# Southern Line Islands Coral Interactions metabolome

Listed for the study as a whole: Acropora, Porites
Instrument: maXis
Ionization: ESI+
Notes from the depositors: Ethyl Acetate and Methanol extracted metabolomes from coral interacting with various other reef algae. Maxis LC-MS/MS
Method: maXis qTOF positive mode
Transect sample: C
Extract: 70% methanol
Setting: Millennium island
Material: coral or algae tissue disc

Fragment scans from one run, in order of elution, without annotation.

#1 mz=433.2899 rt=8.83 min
431.3450/100
433.2932/60
373.3063/33
361.2328/32
136.1262/31
265.1924/28
367.2609/28
376.3486/28
181.0843/27
375.3231/26
431.2628/26
431.2999/26
185.1402/25
185.8938/25
179.1345/24
250.2126/24
208.8887/23
217.1556/23
254.1792/23
363.1266/23
191.1046/23
189.0412/22
321.2275/21
395.1967/21
151.1509/21
225.1615/21
250.1811/21
259.0956/21
349.2332/21
343.3038/20
317.1136/19
374.2355/19
151.1069/19
125.0970/18
415.2677/18
157.1004/17

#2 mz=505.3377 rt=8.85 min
505.3360/100
503.3983/53
503.3044/40
220.9349/32
503.3377/31
373.4200/23
273.1499/20
359.2084/19
240.2429/19
123.0441/19
416.2785/19
489.4358/19
263.1837/18
333.2125/18
207.0434/18
262.2481/18
445.3417/18
477.2456/18
247.1558/17
375.3185/17
137.0567/17
359.2385/17
443.3421/17
205.1889/16
333.2779/16
447.2996/16
294.7818/16
370.3189/16
447.3332/16
503.4564/16
193.0771/16
295.0347/16
391.2267/16
255.1513/15
388.8683/15
445.3594/15

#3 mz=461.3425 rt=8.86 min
459.3499/100
459.4021/86
291.2251/83
351.2597/76
179.1106/72
348.1816/63
351.1814/62
459.3156/62
347.3094/61
439.2708/61
139.0702/59
149.0953/59
279.1528/59
275.2262/58
295.7325/58
373.3623/58
111.1113/57
131.0497/57
458.4598/57
121.0987/55
226.9481/55
269.0276/55
317.2095/55
373.2739/55
374.2782/55
375.2452/55
415.2883/55
459.4319/55
121.0610/53
137.1290/53
209.0702/53
241.0642/53
251.1171/53
279.1062/53
295.1612/53
310.1666/53

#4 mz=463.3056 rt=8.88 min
463.3062/100
461.3498/81
461.3173/70
361.1953/63
74.9278/60
109.1016/45
235.1371/45
461.2718/45
287.1400/42
381.2004/42
337.1641/41
373.3316/41
190.0937/40
293.2052/40
313.1779/40
399.2598/40
149.1005/38
279.1229/38
288.6867/38
165.0887/37
365.1855/37
205.1177/36
252.1464/36
311.1068/36
371.3308/36
387.2491/36
193.0854/35
427.3436/35
123.1172/34
179.1080/34
419.1871/34
433.3385/34
167.1422/33
291.2354/33
293.1682/33
190.9673/32

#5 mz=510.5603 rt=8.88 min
510.5550/100
507.3304/45
508.5513/32
508.3304/30
507.3655/28
138.1330/27
467.7970/26
282.3074/26
112.0869/25
487.3291/25
109.1003/24
335.2101/24
264.1759/24
507.4000/24
440.4814/22
101.0554/22
99.0765/21
209.0529/21
234.1189/21
265.2574/21
301.1789/21
508.5928/20
137.0335/20
210.1219/20
231.1349/20
237.1006/20
242.2399/19
377.2953/19
417.3310/19
115.0691/19
193.0799/19
389.2744/18
178.1238/17
227.1431/17
317.0607/17
467.4011/17

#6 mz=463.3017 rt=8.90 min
463.2973/100
461.3401/44
461.3111/35
460.4180/27
461.2739/24
334.1760/22
364.1821/22
379.2114/22
389.2695/22
175.1138/22
381.1828/22
445.2856/22
399.1994/21
119.0843/21
151.1437/19
193.0826/19
195.0984/19
317.1883/18
143.9687/18
404.3176/18
460.3668/18
251.1771/17
389.3434/17
181.1514/17
211.0953/17
394.8371/17
121.1005/16
195.0567/16
275.2295/16
293.1374/16
352.1850/16
137.0614/16
143.0960/16
145.0885/16
291.2353/16
193.1241/16

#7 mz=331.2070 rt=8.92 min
331.2029/100
329.2392/43
275.1571/41
197.1248/39
109.1024/37
269.2172/36
274.1148/36
120.1104/35
167.0806/35
175.1666/34
122.0925/33
138.1518/33
194.0048/33
159.1178/32
240.0334/32
194.9290/31
209.8394/31
223.0792/31
329.1887/31
186.9349/28
214.9151/28
204.1015/28
195.0763/26
115.0499/25
140.9851/25
163.1092/24
118.0278/4

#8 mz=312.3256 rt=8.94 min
312.3243/100
123.0783/16
145.0647/14
261.0766/13
182.0904/11
127.0033/11
104.9273/11
130.1197/10
149.0542/10
137.0546/10
251.1080/10
163.1118/10
195.1098/9
181.0904/9
121.0940/8
186.1005/8
116.9836/6
146.8633/6
183.0612/6

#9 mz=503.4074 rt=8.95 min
503.4065/100
501.3126/57
501.3939/44
378.1971/42
437.3547/42
415.3849/39
123.0450/34
347.2246/33
111.0863/31
462.3380/31
373.2705/29
165.0903/28
121.0634/27
243.1331/27
129.1317/27
195.1098/27
371.1663/27
177.0816/26
405.3352/26
263.1187/26
229.1063/25
236.0722/25
290.2176/25
371.2315/25
408.2294/25
447.2664/25
221.1483/24
451.2522/24
335.1813/24
416.4253/24
275.1572/23
289.2149/23
445.3281/23
485.3909/23
500.4008/23
124.0843/23

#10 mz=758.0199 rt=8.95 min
754.4529/100
361.2583/87
260.8933/85
221.1335/78
488.9083/78
130.1515/76
117.0904/73
371.2162/73
366.1907/72
445.2273/72
750.1337/72
215.1370/70
569.4241/70
276.9330/69
452.2513/69
643.5076/69
623.2572/67
623.3814/67
755.4744/67
205.0895/66
216.1395/66
251.1900/66
454.4973/66
234.1710/64
419.1346/64
487.4052/64
755.6344/64
313.1607/63
738.4165/63
255.2057/60
362.9308/60
657.4551/60
758.0286/60
159.1032/58
688.1244/58
404.3261/57

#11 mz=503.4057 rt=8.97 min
503.4015/100
501.3910/76
501.4393/67
415.3944/55
334.9518/45
441.4038/41
177.0843/34
123.0467/33
445.3744/33
501.2804/33
207.1010/32
267.1932/32
255.1175/32
417.2218/32
437.2362/32
457.3984/32
317.1497/31
175.1219/30
262.9032/30
267.1379/30
442.9876/30
296.9767/30
467.3070/29
119.0810/28
165.0851/28
333.1984/28
263.0452/28
305.2166/28
320.1910/28
431.2576/28
467.8062/28
500.5240/28
348.7245/27
387.2849/27
415.3376/27
443.3398/27

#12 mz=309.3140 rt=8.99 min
222.9191/100
237.1520/98
112.9613/92
222.1264/92
121.1008/89
249.1945/87
270.2769/87
210.1254/85
139.0730/83
171.1131/83
116.9709/79
47.9036/74
219.0935/72
123.1153/68
125.0218/68
232.1079/66
83.0097/11
205.8858/11

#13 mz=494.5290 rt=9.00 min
494.5245/100
107.0831/28
253.1404/25
123.1153/23
397.3734/17
477.4881/17
221.1161/16
171.1209/16
221.1865/15
165.1314/15
109.1172/15
209.0794/15
152.1564/14
390.2640/14
294.2054/14
235.1439/13
206.1143/13
139.0331/13
289.2526/13
414.1992/13
492.3195/13
165.0496/12
261.1124/12
354.1576/12
158.9575/12
239.0328/12
208.1768/12
223.0886/11
431.3203/11
478.4739/11
165.1672/11
257.1333/11
447.2714/11
111.1033/10
457.3794/10
478.5415/10

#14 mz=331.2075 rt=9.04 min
331.2044/100
107.0870/32
84.1211/29
171.1076/22
240.2617/22
201.1241/22
233.0788/22
111.0758/21
166.9777/19
273.1569/19
109.0089/14
152.0358/12
215.0932/3
247.2468/3

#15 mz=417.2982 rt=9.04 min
137.0522/100
415.2361/72
153.1298/62
109.0983/60
169.1606/59
285.2212/56
189.0909/55
320.8893/53
415.2806/53
122.1058/51
193.0856/49
207.1353/49
256.1190/48
401.2973/48
263.1614/47
317.2134/47
134.0930/46
174.0463/46
304.1188/46
327.1641/46
345.1286/46
177.1266/45
347.2245/45
132.9890/44
403.1423/44
207.1066/43
241.1943/43
329.2393/43
343.2234/43
112.0470/41
191.0610/41
255.1103/41
371.2890/41
251.1206/40
287.1538/40
333.2020/40

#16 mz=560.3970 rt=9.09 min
560.3909/100
451.2327/44
558.4056/43
557.3862/41
448.2524/39
179.0658/39
558.4530/35
500.3754/33
197.0851/32
459.3407/31
558.4857/31
446.2602/27
438.6715/26
181.0849/25
503.4142/25
151.0707/24
541.4170/24
219.0197/24
255.1361/24
274.1417/23
266.1373/22
403.3187/22
472.4199/22
123.0380/22
279.1901/22
289.1814/22
251.1178/22
315.2567/22
351.2047/22
163.1425/21
380.8496/21
447.3430/21
501.3893/21
109.0631/21
177.0951/21
235.0919/21

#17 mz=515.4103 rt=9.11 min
515.4077/100
513.3950/34
165.0888/20
226.9417/20
174.9403/19
499.3716/19
160.9130/18
273.1439/17
429.3570/17
430.3654/16
215.0875/16
345.2308/16
512.8306/16
195.0987/16
221.1040/15
217.0828/15
380.1815/15
403.0786/15
413.2110/15
455.3760/15
459.3441/15
285.1508/15
303.1549/15
375.2883/15
415.3094/15
459.3008/15
388.3354/14
456.3111/14
496.3962/14
173.0632/14
191.1051/14
295.9179/14
435.2388/14
512.5557/14
219.1404/14
249.1094/14

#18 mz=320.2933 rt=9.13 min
109.1004/100
303.1374/96
261.1503/91
138.8382/87
123.0378/85
107.0088/83
167.0703/81
303.9800/77
199.0549/68
134.9980/66
304.1536/62
209.0820/58
261.1216/58
301.0998/58
119.0766/51
145.1007/51
160.1287/51
222.1201/51
160.1111/49
123.1394/40

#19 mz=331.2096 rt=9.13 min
331.2055/100
267.7172/51
275.1209/45
99.0805/43
127.0773/43
105.0761/42
95.0454/39
140.0438/37
219.0990/37
179.0736/37
153.0461/36
329.2249/36
218.8634/35
277.1383/33
275.1638/28
109.1025/26
246.2215/26
125.0194/23
257.8930/20
217.2528/17

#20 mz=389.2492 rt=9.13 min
389.2493/100
277.1416/27
124.0865/24
387.2130/23
387.2462/20
109.0754/19
387.2787/19
119.1027/18
171.0399/18
283.1846/18
256.1508/17
264.1697/17
341.2389/17
332.1855/16
89.0317/15
173.0972/15
305.0393/15
185.0837/15
228.0205/14
295.1855/14
251.1427/14
291.2323/14
297.9756/14
123.0423/13
159.1179/13
254.8592/13
213.0374/13
217.1208/13
329.1635/13
291.1542/12
289.1472/12
373.1936/12
147.0780/12
362.2897/12
184.9754/11
251.1167/11

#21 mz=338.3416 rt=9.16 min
298.3095/100
123.0466/51
278.1796/42
161.1048/40
95.0726/39
162.1219/37
163.0711/36
249.1438/36
254.2798/35
209.0732/34
123.1195/33
177.0869/32
185.0268/30
137.0916/29
100.0778/28
313.2099/28
245.0983/27
111.0548/25
279.1497/25
166.9931/23
253.1463/22
252.2667/19
295.3154/17
95.0920/13
298.9864/10
332.4049/4

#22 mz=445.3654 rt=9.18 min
445.3632/100
443.3014/68
345.1850/41
232.1771/26
387.3120/26
378.2433/25
338.3184/25
389.3292/25
134.0745/24
326.1695/23
100.0496/22
333.2672/22
413.2429/22
293.1747/21
301.2240/21
335.2503/21
202.1245/21
254.1447/21
385.1764/21
188.9922/21
125.0193/20
137.0556/20
331.2682/20
184.9753/20
245.1045/20
373.2896/20
337.1626/19
181.0846/19
243.0927/19
277.0984/19
305.1747/19
385.2701/18
436.2812/18
107.0870/18
163.1041/18
177.1372/18

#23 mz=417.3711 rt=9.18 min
415.3600/100
293.1400/67
111.0758/43
225.1081/43
261.1054/43
361.1123/43
327.1695/41
157.1331/40
181.0096/40
225.1589/40
417.3656/40
359.1935/39
298.1541/38
331.2566/37
359.2501/37
305.2083/37
187.9703/35
279.1164/35
344.2269/35
147.0390/34
375.1414/34
149.0930/33
155.0692/33
231.0927/32
306.1734/32
123.0775/31
395.2765/31
333.1655/30
191.0677/30
291.1234/30
171.0658/29
193.0800/29
347.1354/29
123.1106/28
173.1311/28
331.2284/28

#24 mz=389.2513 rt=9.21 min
389.2492/100
149.0221/57
122.0564/22
387.2337/20
333.1906/15
369.3810/15
254.2777/14
295.3082/14
109.0981/13
121.0260/13
185.1376/13
284.1495/13
137.0940/13
387.2089/13
175.0848/12
318.2702/12
119.0026/12
314.0907/12
87.0373/12
307.2536/12
110.1003/11
127.1085/11
209.1133/11
291.1129/11
179.0626/11
308.2522/11
373.1546/11
90.9782/10
137.1313/10
365.1549/10
150.0226/10
155.0121/10
193.0798/10
330.2115/10
331.2534/10
333.1635/10

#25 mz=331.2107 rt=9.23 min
331.2062/100
169.0359/27
226.0974/25
193.0770/22
123.0796/21
250.1183/21
163.9973/20
151.9473/19
152.9942/18
162.1369/18
123.1193/18
157.0831/17
166.0145/17
237.1281/17
329.1808/17
153.0287/16
172.0902/16
205.1148/16
189.0495/16
275.1568/16
177.1211/15
273.1565/15
163.1115/14
290.7769/2

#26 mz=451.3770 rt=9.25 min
451.3743/100
449.2980/74
413.2501/72
267.1212/66
123.0862/60
128.8986/58
163.1522/58
149.8423/53
123.1168/52
270.2236/51
181.0495/49
195.0844/46
266.0813/46
389.0998/44
137.0916/43
321.1848/42
127.0749/41
264.1563/41
387.2097/41
448.7527/41
121.0610/40
149.1293/40
407.2360/40
178.9854/39
265.0596/39
266.8610/39
335.1880/39
97.0778/38
125.0971/38
143.0793/38
338.0142/38
415.2719/38
189.0194/37
307.2152/37
449.2556/37
139.1124/36

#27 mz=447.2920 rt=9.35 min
447.2900/100
445.3527/40
445.3256/28
445.2739/27
445.2357/23
445.3361/19
191.0716/18
333.2705/15
427.2760/13
396.3251/12
307.1522/12
233.0874/11
445.4195/11
230.2792/10
305.2437/10
344.9578/10
424.3408/10
259.1564/10
277.1863/10
181.0869/10
223.1293/10
387.2583/10
400.7752/10
109.0627/9
123.1148/9
303.9238/9
330.3120/9
386.2037/9
444.2231/9
331.2104/9
360.3028/9
385.1952/9
385.3069/9
94.0640/9
387.1899/9
387.2856/9

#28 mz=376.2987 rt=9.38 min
317.1742/100
221.0712/65
245.1481/57
169.1216/55
357.8180/55
251.1204/54
297.1699/54
216.1539/53
331.2247/51
147.0490/48
289.1436/48
207.1581/45
123.0423/43
249.1436/43
107.0849/42
235.2227/42
175.9471/41
292.0614/41
305.1747/41
359.2455/41
374.3752/41
128.9530/40
197.1136/40
320.2192/40
121.0611/39
345.2800/38
349.2150/38
374.2299/37
107.9620/36
115.0712/35
311.1385/35
207.1982/34
261.1439/34
263.1128/33
317.1990/33
139.1102/31

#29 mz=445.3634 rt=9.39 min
445.3572/100
443.3513/64
399.2312/54
189.0250/50
361.2696/50
443.3110/50
443.2205/43
164.9443/42
180.0949/42
388.2524/42
137.0917/40
389.3176/39
145.1010/38
176.8326/38
375.1886/37
123.1172/35
143.0008/35
168.0362/35
109.1003/34
114.0893/34
145.0454/34
151.0703/34
373.2355/34
387.2922/34
401.3177/34
180.1296/34
128.9507/33
149.0249/33
153.0878/33
180.0682/33
343.2562/33
95.0919/32
206.1995/32
330.3703/32
123.0796/31
158.9646/31

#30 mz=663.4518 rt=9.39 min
551.3252/100
607.4025/89
496.2767/88
326.3373/76
660.5182/57
495.2590/55
552.3294/55
438.4926/44
660.4546/39
323.1775/39
157.1219/35
354.2315/31
391.2819/31
381.1517/30
148.0425/29
323.1913/29
307.2119/28
382.4000/28
280.2779/28
407.2363/28
632.3874/28
209.1162/27
307.1631/27
474.3240/27
608.3935/27
393.2345/27
573.0196/27
599.4203/27
626.8833/27
643.4766/27
215.1280/26
497.2738/26
180.0975/26
324.1416/26
329.2335/26
439.5003/26

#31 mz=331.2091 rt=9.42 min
331.2062/100
240.2646/34
329.1956/33
125.0237/31
200.8531/28
227.1731/26
145.1029/22
175.1084/22
212.1521/21
273.1467/20
217.0883/19
247.9951/17
266.1431/11
302.2437/9

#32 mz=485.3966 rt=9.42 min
485.3920/100
319.1419/16
226.2501/16
483.3796/16
482.5215/13
448.9301/12
217.1616/11
180.1349/11
273.1303/11
235.1127/11
277.1413/10
241.0488/10
426.8582/10
482.2721/10
482.4469/10
243.2787/9
322.3131/9
387.2922/9
205.0835/9
429.3646/9
123.1216/9
345.2022/9
417.3745/9
471.4502/9
483.3483/9
331.2499/9
389.3395/9
481.5031/9
183.0583/8
222.9007/8
235.9069/8
373.1394/8
464.5117/8
110.1066/8
158.9621/8
189.1344/8

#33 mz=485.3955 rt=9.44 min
485.3952/100
375.2067/39
483.3765/35
482.5294/32
483.5298/22
376.2084/19
194.0882/16
163.0763/16
211.1015/15
254.2847/14
427.3464/14
371.1053/14
146.9985/13
203.1050/13
429.3092/13
149.1319/13
281.1291/13
429.3505/13
305.2482/12
161.0949/12
175.9025/12
259.0868/12
417.2960/12
371.1436/11
178.9938/11
427.2660/11
431.2661/11
193.0885/11
277.2081/11
319.2162/11
321.2070/11
331.2433/11
417.3508/11
429.2680/11
446.3707/11
483.4713/11

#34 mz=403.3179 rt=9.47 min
401.2937/100
277.1398/61
86.0046/45
146.0014/42
387.2151/42
111.0026/40
234.0770/40
192.1744/39
216.0928/39
134.9982/38
137.0642/37
148.1059/37
215.1812/37
388.2379/37
231.0997/36
373.2174/36
309.2360/35
134.9589/34
235.2081/34
331.2156/34
141.0894/33
307.1500/33
233.0793/32
123.0425/32
360.2363/32
167.0038/31
251.1589/31
375.2079/31
385.2086/31
225.1176/30
345.1811/30
359.2812/30
155.0151/28
109.1006/28
110.1007/28
151.0341/28

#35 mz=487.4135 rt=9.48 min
487.4115/100
485.3924/17
375.2065/15
376.2128/12
319.1436/9
432.2587/6
316.1830/6
221.1958/6
350.2801/6
240.9226/5
249.0749/4
383.2224/4
403.3585/4
425.2592/4
183.1125/4
242.2868/4
417.3725/4
423.3178/4
428.8887/4
123.1152/4
190.0611/4
305.2238/4
377.1917/4
188.8010/4
218.9195/4
257.1458/4
377.2188/4
123.0379/4
431.2083/4
219.1051/4
349.2379/4
470.4712/4
214.9913/4
264.1214/4
453.2638/4
462.9463/4

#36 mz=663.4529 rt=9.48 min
551.3309/100
495.2667/86
661.5125/72
607.3860/61
661.5043/46
233.1094/44
660.4758/40
319.2304/37
281.1922/36
107.0439/34
508.5803/34
125.0195/34
391.2079/34
439.5147/33
661.3640/33
128.9509/32
660.8704/32
236.0877/32
306.9230/32
559.4005/32
557.4393/31
223.0973/30
353.1916/30
181.1625/30
213.1131/30
277.1750/30
244.1430/29
443.1639/29
345.1955/28
549.3676/28
167.1039/28
226.9471/28
233.2188/28
609.3924/28
303.2659/27
354.9780/27

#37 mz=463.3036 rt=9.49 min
463.2988/100
461.2585/36
109.1012/31
461.2727/29
461.2066/28
219.0962/26
242.2918/25
461.2863/23
393.2063/19
461.3675/18
443.3452/17
193.1936/17
377.1298/16
375.2306/16
151.1498/15
95.0882/15
274.1580/15
445.3167/14
178.1189/13
113.0183/13
268.2949/13
348.1490/13
461.7694/13
313.1996/13
407.1648/13
127.0393/12
223.1716/12
461.3333/12
235.1437/12
141.1315/12
151.1049/12
223.2311/12
239.1188/12
267.1609/12
247.1813/11
315.1929/11

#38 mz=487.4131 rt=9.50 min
487.4113/100
485.3950/9
158.9605/7
333.2012/3
333.2694/3
235.1340/3
377.6509/3
471.1389/3
273.1367/3
289.2076/3
433.2721/3
443.2802/3
193.1185/3
209.0816/3
431.2373/3
265.1309/2
278.7106/2
349.1999/2
150.9773/2
311.1523/2
359.2385/2
433.3632/2
443.2047/2
275.2096/2
115.0818/2
147.1140/2
319.1392/2
401.3933/2
219.1340/2
472.8469/2
483.7503/2
121.1026/2
226.9481/2
376.3293/2
385.2697/2
361.1536/2

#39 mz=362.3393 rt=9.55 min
303.1887/100
193.0797/65
226.9503/46
249.2013/46
137.0939/40
268.3021/40
178.0599/39
261.1532/36
109.0627/35
279.1159/35
141.0912/35
123.1215/32
303.1575/31
210.1246/28
255.1351/27
180.9852/26
191.0661/26
345.1723/26
271.1338/26
316.1609/25
189.0850/24
249.1621/24
360.2537/24
158.9594/23
360.3519/23
299.1613/21
249.1119/16
233.1300/12
291.1807/10
289.1702/8
232.2329/4

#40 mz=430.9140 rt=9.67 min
158.9623/100
226.9510/73
429.2556/51
429.3314/48
429.3037/48
163.0788/33
198.1070/33
319.1911/33
427.7393/33
288.0417/32
194.0463/30
207.1325/30
373.3105/30
373.3438/30
153.0930/29
159.9676/28
333.2021/28
361.1278/28
429.3127/28
291.1543/28
319.2318/28
136.1150/27
157.1233/27
163.0624/27
236.1366/26
101.0575/26
137.1316/25
166.0943/25
223.1329/25
121.1006/24
250.7802/24
273.1767/23
364.9617/23
123.0390/23
337.1264/23
